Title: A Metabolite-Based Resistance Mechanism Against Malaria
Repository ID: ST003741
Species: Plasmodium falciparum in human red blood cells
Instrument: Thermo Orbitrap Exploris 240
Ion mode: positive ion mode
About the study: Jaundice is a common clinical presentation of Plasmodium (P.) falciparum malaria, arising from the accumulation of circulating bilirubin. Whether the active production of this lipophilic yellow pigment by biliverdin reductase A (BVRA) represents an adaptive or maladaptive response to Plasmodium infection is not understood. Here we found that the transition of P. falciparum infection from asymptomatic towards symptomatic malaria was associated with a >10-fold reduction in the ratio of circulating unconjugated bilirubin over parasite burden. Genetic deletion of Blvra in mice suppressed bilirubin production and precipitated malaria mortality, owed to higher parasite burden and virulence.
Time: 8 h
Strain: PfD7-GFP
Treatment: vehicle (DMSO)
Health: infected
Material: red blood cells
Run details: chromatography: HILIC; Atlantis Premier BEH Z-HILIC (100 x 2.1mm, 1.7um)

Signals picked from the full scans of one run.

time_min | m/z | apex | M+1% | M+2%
1.97 | 258.1696 | 8.7e4 | - | -
1.99 | 80.0244 | 3.1e5 | - | -
1.99 | 266.1383 | 1.0e5 | - | -
1.99 | 251.0771 | 7.9e4 | - | -
1.99 | 266.1131 | 5.8e4 | - | -
2.02 | 83.0601 | 2.8e5 | - | -
2.02 | 76.0391 | 2.8e5 | - | -
2.03 | 184.9852 | 3.2e5 | 9 | -
2.03 | 160.1078 | 1.1e5 | - | -
2.05 | 170.0808 | 2.3e5 | - | -
2.05 | 244.1539 | 1.0e5 | - | -
2.06 | 195.1224 | 3.8e5 | - | -
2.06 | 267.1449 | 7.5e4 | - | -
2.09 | 302.1957 | 3.2e5 | - | -
2.09 | 171.1489 | 2.8e5 | - | -
2.09 | 353.0472 | 1.3e5 | - | -
2.11 | 344.2273 | 2.1e5 | - | -
2.11 | 651.1443 | 2.0e5 | - | -
2.12 | 692.1833 | 6.8e4 | - | -
2.12 | 70.0650 | 6.1e4 | - | -
2.14 | 100.1118 | 1.3e5 | - | -
2.14 | 690.1086 | 9.2e4 | - | -
2.15 | 253.1278 | 8.8e4 | - | -
2.15 | 674.1343 | 8.1e4 | - | -
2.17 | 130.0860 | 2.2e5 | - | -
2.17 | 97.0758 | 2.1e5 | - | -
2.17 | 88.0755 | 1.6e5 | - | -
2.17 | 298.1855 | 9.6e4 | - | -
2.17 | 270.1544 | 9.3e4 | - | -
2.20 | 81.0168 | 4.1e5 | - | -
2.20 | 79.0220 | 2.6e5 | - | -
2.20 | 652.1479 | 8.3e4 | - | -
2.20 | 653.1396 | 6.9e4 | - | -
2.22 | 184.9852 | 3.3e5 | - | -
2.22 | 123.0551 | 2.0e5 | - | -
2.22 | 243.0907 | 1.6e5 | - | -
2.23 | 275.1098 | 8.2e4 | - | -
2.23 | 785.2495 | 6.7e4 | 51 | -
2.25 | 81.0168 | 3.8e5 | - | -
2.25 | 152.0704 | 2.3e5 | 11 | -
